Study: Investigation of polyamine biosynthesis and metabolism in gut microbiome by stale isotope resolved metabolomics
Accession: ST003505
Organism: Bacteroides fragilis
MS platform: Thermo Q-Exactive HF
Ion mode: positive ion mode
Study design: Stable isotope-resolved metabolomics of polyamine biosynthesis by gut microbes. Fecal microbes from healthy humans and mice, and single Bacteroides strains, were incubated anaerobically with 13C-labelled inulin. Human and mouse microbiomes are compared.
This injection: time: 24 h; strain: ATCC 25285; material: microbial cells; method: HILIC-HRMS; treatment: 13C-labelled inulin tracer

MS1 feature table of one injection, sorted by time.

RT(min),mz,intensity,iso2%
6.35,158.0838,7.0e5,-
6.35,346.1545,2.8e5,-
6.35,486.1810,2.7e5,-
6.35,299.1711,2.5e5,-
6.36,263.1731,2.2e6,-
6.36,212.1392,1.2e6,-
6.36,84.0812,5.7e5,-
6.36,152.1068,2.8e5,-
6.37,377.1814,8.5e5,-
6.37,204.8941,3.2e5,-
6.37,337.1613,2.4e5,-
6.38,536.1647,4.0e5,-
6.38,304.8735,3.9e5,-
6.39,117.0579,3.2e5,-
6.39,203.1390,3.0e5,-
6.39,113.1075,2.9e5,-
6.40,219.0763,1.7e6,-
6.40,205.2635,3.9e5,-
6.40,160.0756,3.9e5,-
6.40,234.0871,3.6e5,-
6.40,246.1808,2.8e5,-
6.40,185.1283,2.5e5,-
6.41,160.0947,5.9e5,-
6.41,201.0658,3.6e5,-
6.41,490.2301,2.8e5,-
6.42,133.0720,1.2e6,-
6.42,221.6420,4.4e5,-
6.42,172.1079,3.9e5,-
6.42,333.1916,3.8e5,-
6.42,164.1362,3.1e5,-
6.42,188.0803,2.8e5,-
6.43,157.0759,1.1e6,-
6.43,145.0785,5.9e5,-
6.43,278.1231,4.8e5,-
6.43,204.2492,3.1e5,-
6.43,205.9501,2.9e5,-
6.43,332.1926,2.6e5,-
6.43,466.4362,2.5e5,-
6.43,399.2347,2.5e5,-
6.44,84.0813,6.7e5,-
6.44,383.3991,4.3e5,-
6.44,118.0815,3.7e5,-
6.44,337.3290,2.7e5,-
6.44,420.1872,2.5e5,-
6.45,204.9311,3.7e5,-
6.49,279.1588,7.4e5,-
6.49,362.7081,6.6e5,-
6.50,268.1037,2.6e6,6
6.50,628.3118,5.3e5,-
6.50,259.1131,4.1e5,-
6.50,366.3727,3.8e5,-
6.50,149.0233,2.6e5,-
6.51,304.8689,2.8e5,-
6.52,310.3099,6.1e5,-
6.52,237.0867,4.7e5,-
6.53,336.3256,8.2e5,-
6.53,340.3478,5.7e5,-
6.53,279.1464,3.4e5,-
6.53,60.0563,2.4e5,-
6.53,117.9980,2.4e5,-
6.54,223.6250,2.5e6,-
6.54,446.2426,2.4e6,-
6.55,118.1594,5.8e5,-
6.55,118.0812,5.6e5,-
6.55,396.3943,2.6e5,-
6.56,216.0978,1.8e6,-
6.56,114.0915,8.3e5,-
6.56,239.1388,5.8e5,-
6.56,199.0712,3.7e5,-
6.57,355.3678,9.9e5,-
6.60,214.0906,2.8e5,-
6.61,228.1159,6.4e5,-
6.61,455.2243,6.4e5,-
6.61,317.1453,3.6e5,-
6.61,270.1193,3.1e5,-
6.62,104.0709,1.2e6,-
6.62,356.3713,2.5e5,-
6.63,259.1286,5.7e5,-
6.63,134.0811,4.6e5,-
6.63,100.0509,3.0e5,-
6.63,204.0864,2.8e5,-
6.64,277.1397,6.5e5,-
6.64,571.2649,6.1e5,-
6.69,230.1134,1.6e6,-
6.69,159.0763,9.6e5,-
6.69,195.1127,3.9e5,-
6.69,120.0657,2.5e5,-
6.70,327.1898,5.9e5,-
6.70,227.6546,3.7e5,-
6.70,505.7300,2.9e5,-
6.70,235.1418,2.9e5,-
6.71,227.1388,4.3e5,-
6.74,118.0813,1.1e6,-
6.74,149.1001,4.7e5,-
6.75,118.1603,8.0e5,-
6.75,118.0143,7.4e5,-
6.75,118.0771,3.8e5,-
6.76,102.1280,2.7e6,-
6.76,118.0818,1.6e6,-
6.77,416.2863,5.7e5,-
